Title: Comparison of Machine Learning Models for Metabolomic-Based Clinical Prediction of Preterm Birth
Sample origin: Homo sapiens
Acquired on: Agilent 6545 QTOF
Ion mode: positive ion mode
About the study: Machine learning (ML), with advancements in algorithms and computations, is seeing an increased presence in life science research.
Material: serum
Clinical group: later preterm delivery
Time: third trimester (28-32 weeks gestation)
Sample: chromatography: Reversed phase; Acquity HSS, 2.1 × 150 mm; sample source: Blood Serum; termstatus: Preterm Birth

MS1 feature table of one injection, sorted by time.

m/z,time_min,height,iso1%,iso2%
256.130,6.97,5.4e2,-,-
255.157,6.97,4.1e2,-,-
289.140,6.97,4.1e2,-,-
279.120,6.98,4.4e2,-,-
313.161,6.99,4.7e2,-,-
337.161,7.00,4.5e2,-,-
193.120,7.00,7.0e2,-,-
316.247,7.00,6.4e2,-,-
169.086,7.01,7.8e2,-,-
265.104,7.01,7.7e2,-,-
259.130,7.01,5.4e2,-,-
209.151,7.02,9.7e2,-,-
275.126,7.02,4.1e2,-,-
253.140,7.03,1.4e3,-,-
265.140,7.03,8.4e2,-,-
167.107,7.03,4.8e2,-,-
151.148,7.03,4.7e2,-,-
186.149,7.04,6.8e2,-,-
123.116,7.04,4.2e2,-,-
283.151,7.04,8.8e2,-,-
251.162,7.04,6.8e2,-,-
140.068,7.04,4.8e2,-,-
101.950,7.05,1.7e3,-,-
233.114,7.06,2.4e3,13,-
535.343,7.06,8.1e2,-,-
236.162,7.06,7.3e2,-,-
281.171,7.06,4.2e2,-,-
313.197,7.06,9.1e2,-,-
292.152,7.07,7.2e2,-,-
292.190,7.07,4.6e2,-,-
223.130,7.08,4.7e2,-,-
221.115,7.08,4.5e2,-,-
160.957,7.09,6.4e2,-,-
253.104,7.10,1.6e3,-,-
291.119,7.10,1.3e3,-,-
579.370,7.10,1.1e3,31,-
668.425,7.10,4.5e2,-,-
142.976,7.10,1.4e3,-,-
81.521,7.10,1.2e3,-,-
166.075,7.10,5.0e2,-,-
623.396,7.11,1.5e3,28,-
491.315,7.11,6.9e2,-,-
667.422,7.11,1.3e3,-,-
311.182,7.11,9.3e2,-,-
219.099,7.11,8.8e2,-,-
285.202,7.11,6.0e2,-,-
214.918,7.12,4.4e2,-,-
285.130,7.12,4.3e2,-,-
186.956,7.12,8.2e2,-,-
153.127,7.12,5.3e2,-,-
253.177,7.13,1.5e3,-,-
279.120,7.13,6.2e2,-,-
389.733,7.13,5.6e2,-,-
281.135,7.13,4.6e2,-,-
269.136,7.13,4.5e2,-,-
490.297,7.14,1.3e3,-,-
711.448,7.14,9.0e2,-,-
96.960,7.14,7.5e2,-,-
389.232,7.15,1.5e3,-,-
249.146,7.15,1.3e3,-,-
263.125,7.15,1.2e3,-,-
367.218,7.15,1.0e3,-,-
411.747,7.15,7.0e2,-,-
255.156,7.15,5.1e2,-,-
185.057,7.15,4.8e2,-,-
121.528,7.15,4.6e2,-,-
423.198,7.16,8.4e2,-,-
142.042,7.16,5.5e2,-,-
411.245,7.16,1.5e3,-,-
145.064,7.16,8.7e2,-,-
117.070,7.16,5.2e2,-,-
433.760,7.17,6.6e2,-,-
203.094,7.18,6.5e2,-,-
221.153,7.18,5.5e2,-,-
320.182,7.18,5.4e2,-,-
243.136,7.18,4.3e2,-,-
243.089,7.18,4.2e2,-,-
227.059,7.18,3.0e3,12,-
359.137,7.18,2.5e3,16,-
382.144,7.18,2.1e3,16,-
239.163,7.18,1.8e3,-,-
171.101,7.18,1.4e3,-,-
125.096,7.18,1.4e3,-,-
376.126,7.18,1.2e3,-,-
185.569,7.18,8.4e2,-,-
404.125,7.18,8.2e2,-,-
609.290,7.18,7.4e2,-,-
615.307,7.18,7.1e2,-,-
169.594,7.18,6.5e2,-,-
755.474,7.18,5.3e2,-,-
209.048,7.18,4.9e2,-,-
603.279,7.18,4.4e2,-,-
263.161,7.19,1.6e3,20,-
328.096,7.19,1.4e3,-,-
158.154,7.19,1.0e3,-,-
329.103,7.19,9.3e2,-,-
602.273,7.19,5.3e2,-,-
107.086,7.19,4.8e2,-,-
331.103,7.19,4.6e2,-,-
69.070,7.19,4.4e2,-,-
373.218,7.20,1.5e3,-,-
455.271,7.20,1.2e3,51,-
398.109,7.20,9.3e2,-,-
301.198,7.20,8.7e2,-,-
381.118,7.20,6.6e2,-,-
369.122,7.20,6.5e2,-,-
354.157,7.20,5.5e2,-,-
295.155,7.20,4.2e2,-,-
535.286,7.20,6.9e2,-,-
292.211,7.20,6.3e2,-,-
626.352,7.21,4.3e2,-,-
477.285,7.21,1.1e3,48,-
499.297,7.21,8.6e2,52,-
433.259,7.22,1.6e3,-,-
353.192,7.22,5.9e2,-,-
321.165,7.22,5.7e2,-,-
285.166,7.22,8.6e2,-,-
91.007,7.22,5.9e2,-,-
311.145,7.22,4.4e2,-,-
251.125,7.23,1.3e3,-,-
488.300,7.23,4.5e2,-,-
217.119,7.24,1.4e3,-,-
105.033,7.24,4.6e2,-,-
531.282,7.24,4.1e2,-,-
266.145,7.25,2.3e3,28,-
339.177,7.25,5.4e2,-,-
263.121,7.26,1.9e3,-,-
313.096,7.26,8.4e2,-,-
188.000,7.26,7.9e2,-,-
543.324,7.26,5.4e2,60,-
112.991,7.26,4.5e2,-,-
241.141,7.26,2.8e3,12,-
131.002,7.26,2.3e3,-,-
219.159,7.26,2.2e3,-,-
127.112,7.26,1.9e3,-,-
172.028,7.26,1.4e3,-,-
347.207,7.26,9.5e2,-,-
521.311,7.26,7.0e2,52,-
405.078,7.26,5.2e2,-,-
175.080,7.26,5.1e2,-,-
466.328,7.26,5.0e2,-,-
521.261,7.26,4.4e2,-,-
320.100,7.27,2.3e3,-,-
327.140,7.27,1.1e3,-,-
150.072,7.27,1.0e3,-,-
57.069,7.27,7.7e2,-,-
86.518,7.27,4.3e2,-,-
345.223,7.27,1.4e3,-,-
291.156,7.27,1.1e3,-,-
170.083,7.27,1.1e3,-,-
277.140,7.27,1.0e3,-,-
109.101,7.27,5.4e2,-,-
565.337,7.27,4.4e2,-,-
209.114,7.28,9.1e2,-,-
445.276,7.29,1.2e3,-,-
283.151,7.29,4.2e2,-,-
219.173,7.31,4.6e2,-,-
389.249,7.31,2.2e3,-,-
265.177,7.31,2.0e3,19,-
255.156,7.33,6.4e2,-,-
123.080,7.33,4.5e2,-,-
378.151,7.33,4.4e2,-,-
351.177,7.34,1.7e3,-,-
185.153,7.35,6.5e2,-,-
239.127,7.36,2.8e3,-,-
499.229,7.36,1.1e3,-,-
167.143,7.36,8.3e2,-,-
105.033,7.36,1.1e3,-,-
477.301,7.36,9.2e2,-,-
275.125,7.36,5.0e2,-,-
163.075,7.37,3.0e3,-,-
159.554,7.37,1.3e3,-,-
210.080,7.37,1.3e3,-,-
390.251,7.37,5.8e2,-,-
355.210,7.37,5.1e2,-,-
139.041,7.37,4.6e2,-,-
249.109,7.37,1.4e3,-,-
355.142,7.37,1.2e3,-,-
243.055,7.37,1.1e3,-,-
169.053,7.37,1.1e3,-,-
323.079,7.37,8.1e2,-,-
215.059,7.37,6.3e2,-,-
191.105,7.37,4.5e2,-,-
245.050,7.37,4.2e2,-,-
271.049,7.38,1.2e3,-,-
216.097,7.38,1.2e3,-,-
177.007,7.38,5.4e2,-,-
226.052,7.38,4.9e2,-,-
340.178,7.38,4.1e2,-,-
296.255,7.38,8.7e2,-,-
158.154,7.38,8.3e2,-,-
70.991,7.38,5.0e2,-,-
205.143,7.39,6.5e2,-,-
87.044,7.39,4.3e2,-,-
402.168,7.41,6.5e2,-,-
387.204,7.41,5.5e2,-,-
218.115,7.41,4.8e2,-,-
318.075,7.42,1.5e3,-,-
237.109,7.42,9.3e2,-,-
86.518,7.42,5.0e2,-,-
